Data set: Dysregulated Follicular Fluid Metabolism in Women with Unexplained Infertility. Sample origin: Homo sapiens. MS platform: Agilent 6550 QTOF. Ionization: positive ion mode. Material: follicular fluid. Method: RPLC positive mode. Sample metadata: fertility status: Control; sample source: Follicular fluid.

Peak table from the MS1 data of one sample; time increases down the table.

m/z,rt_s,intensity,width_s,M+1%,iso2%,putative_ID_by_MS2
744.5497,652,6.3e4,16,39,17,C41H79NO8P+
565.5618,652,6.0e4,12,35,7,
663.4483,652,5.7e4,12,42,11,
804.5454,652,4.5e4,19,48,-,
748.5245,652,2.3e4,12,50,-,
758.5654,656,4.3e6,28,43,-,PC 34:2; C42H80NO8P [M+H]+
782.5649,656,2.0e6,22,46,-,
806.5648,656,4.3e5,27,47,-,C46H80NO8P [M+H]+
750.5381,656,3.4e4,19,-,-,
830.5612,656,1.7e4,19,47,-,
752.5531,659,2.3e4,20,-,-,
766.5676,666,5.1e4,37,44,-,PC O-36:5; C44H80NO7P [M+H]+
784.5800,669,8.7e5,37,44,-,
808.5789,669,2.3e5,44,42,-,
768.5834,669,9.3e4,41,41,-,
742.5676,669,4.3e4,40,45,-,PC O-34:3; C42H80NO7P [M+H]+
466.5304,669,1.2e4,11,28,-,
792.5830,674,1.8e4,45,49,-,
760.5797,677,1.1e6,48,40,-,
734.5637,677,5.6e4,45,40,10,
744.5832,677,4.5e4,45,42,-,
494.5616,677,4.0e4,17,34,6,
757.6149,677,2.7e4,45,-,-,
794.6000,683,9.3e4,37,44,-,PC O-38:5; C46H84NO7P [M+H]+
463.4439,683,1.5e4,32,33,-,
810.5968,686,8.3e5,34,52,-,PC 38:4; C46H84NO8P [M+H]+
522.5930,686,5.9e4,20,36,7,
770.5984,686,4.6e4,37,40,-,
832.5765,686,1.9e4,51,50,-,
786.5971,690,2.6e6,29,45,28,
834.5954,690,1.2e5,29,50,-,C46H86NNaO8P+
627.5291,690,1.3e4,34,-,-,
812.6112,692,6.7e5,29,48,28,PC 38:3; C46H86NO8P [M+H]+
759.6298,692,1.7e5,23,-,-,
796.6156,692,1.4e5,29,45,-,
836.6104,692,1.3e5,26,48,-,
762.5903,692,1.3e5,40,30,6,
809.6447,692,5.3e4,35,-,-,
772.6115,692,4.8e4,23,-,-,
746.5999,692,4.4e4,32,40,20,
820.6143,692,2.3e4,32,-,-,
720.5833,692,1.2e4,38,43,12,
811.6640,697,7.8e5,26,64,-,
785.6483,697,4.3e5,32,-,-,
838.6255,697,1.1e5,23,45,18,
822.6311,697,5.1e4,23,47,-,C48H88NO7P [M+H]+
848.6456,697,3.3e4,23,51,-,
807.6269,697,1.2e4,29,-,-,
813.6794,700,1.9e6,26,50,-,SM 42:2;O2; C47H93N2O6P [M+H]+
787.6624,700,8.4e5,30,55,15,
799.6637,700,2.2e5,26,52,-,SM 41:2;O2; C46H91N2O6P [M+H]+
184.0721,700,7.7e4,22,6,-,C5H15NO4P+
773.6448,700,6.5e4,26,57,16,
824.6471,700,6.3e4,19,50,-,PC O-40:4; C48H90NO7P [M+H]+
850.6620,700,5.2e4,22,54,-,PC O-42:5; C50H92NO7P [M+H]+
833.6436,700,1.8e4,26,-,-,
839.6882,700,1.3e4,19,54,-,
801.6793,703,2.7e5,33,44,12,
718.6448,703,1.6e5,15,-,-,
876.6785,703,6.1e4,24,-,-,
835.6588,703,5.5e4,26,-,-,
820.7323,703,5.2e4,15,51,-,
692.6276,703,4.0e4,15,45,-,
827.6928,703,3.7e4,29,58,-,
645.5550,703,3.5e4,19,50,-,
844.7317,703,2.7e4,15,55,-,
669.5531,703,2.3e4,15,45,-,
794.7159,703,2.2e4,12,49,-,
818.7097,703,2.2e4,22,48,-,
796.7310,703,2.1e4,12,45,-,
716.6279,703,1.6e4,12,58,-,
365.3172,703,1.6e4,19,33,-,
704.6270,703,1.5e4,19,-,-,
874.6624,703,1.4e4,31,-,-,
808.7313,703,1.3e4,12,57,-,
768.7003,703,1.3e4,12,48,-,
846.7486,706,1.1e5,16,52,-,
367.3333,706,8.1e4,22,30,-,
822.7474,706,5.7e4,19,49,-,
533.5226,706,4.6e4,22,34,6,
852.6785,706,4.1e4,26,-,-,
870.7471,706,3.9e4,12,59,-,
690.6125,706,3.2e4,48,50,-,
834.7472,706,1.5e4,16,70,-,
894.8524,706,1.1e4,19,61,39,
900.7967,709,6.1e5,18,62,-,
815.6942,709,5.9e5,40,44,10,SM 42:1;O2; C47H95N2O6P [M+H]+
872.7650,709,2.9e5,18,56,-,
848.7647,709,2.0e5,18,50,-,
898.7795,709,1.4e5,18,58,-,
924.7945,709,8.1e4,15,62,-,
878.6985,709,6.9e4,28,-,-,
575.4989,709,5.4e4,18,38,-,
877.7132,709,5.2e4,12,-,-,
695.5692,709,4.2e4,41,51,-,
896.7632,709,3.9e4,16,61,-,
886.7787,709,3.4e4,18,65,-,
862.7781,709,3.4e4,18,56,-,
853.7093,709,3.0e4,15,70,-,
860.7643,709,2.2e4,21,53,-,
549.4829,709,1.9e4,16,36,-,
922.7781,709,1.7e4,18,60,-,
836.7618,709,1.6e4,18,59,-,
599.4980,709,1.5e4,18,42,-,
912.7922,709,1.3e4,18,59,-,
948.7938,709,1.1e4,18,60,-,
874.7814,712,5.9e5,22,61,-,
926.8106,712,1.8e5,22,56,-,
850.7795,712,1.6e5,24,49,-,
888.7946,712,8.0e4,22,54,-,
601.5140,712,4.4e4,22,41,-,
855.7335,712,3.7e4,32,56,-,
950.8081,712,2.4e4,22,62,-,
647.5699,712,2.3e4,28,50,-,
914.8080,712,1.9e4,26,62,-,
536.4327,712,1.6e4,60,-,-,
902.8123,716,1.2e6,29,58,-,
876.7966,716,6.4e5,29,56,-,
928.8264,716,2.2e5,31,55,-,
879.7325,716,1.1e5,26,55,-,
857.7500,716,2.9e4,19,53,-,
864.7939,716,2.8e4,31,-,-,
551.4984,716,2.3e4,24,41,8,
561.5528,716,1.3e4,19,45,-,
577.5145,719,8.5e4,21,36,10,
603.5294,719,3.8e4,18,39,21,
952.8237,719,2.8e4,31,60,-,
649.5852,719,1.7e4,29,47,20,
906.7528,719,1.5e4,26,-,-,
243.2091,719,1.3e4,44,-,-,
257.2245,719,1.1e4,41,-,-,
369.3496,721,1.9e6,39,27,3,C27H45+
878.8112,721,4.2e5,29,50,18,
890.8099,721,6.5e4,29,54,-,
916.8240,721,3.0e4,29,59,-,
161.1312,721,1.9e4,44,14,-,
175.1471,721,1.2e4,44,-,-,
904.8272,725,1.0e6,29,54,27,
930.8420,725,2.6e5,26,57,-,
881.7498,725,9.4e4,26,53,25,
954.8393,725,3.4e4,26,58,-,
918.8395,725,3.1e4,22,54,-,
907.7650,725,2.9e4,23,59,-,
147.1160,725,1.6e4,44,-,-,
105.0690,725,1.5e4,48,-,-,
671.5700,728,3.6e5,23,45,18,
932.8555,728,1.5e5,19,45,22,
956.8538,728,2.4e4,22,53,-,
958.8698,728,1.6e4,19,63,-,
746.8410,728,1.6e4,14,48,-,
608.6654,728,1.6e4,17,43,-,
697.5808,728,1.3e4,33,42,22,
664.7271,733,1.4e4,13,47,-,
666.6141,735,1.9e5,32,44,14,
837.6745,735,2.5e4,34,-,-,
692.7586,735,1.6e4,17,50,-,
694.6464,738,8.9e5,37,53,18,
680.6291,738,7.7e4,30,49,18,
718.6452,742,1.8e5,38,49,23,
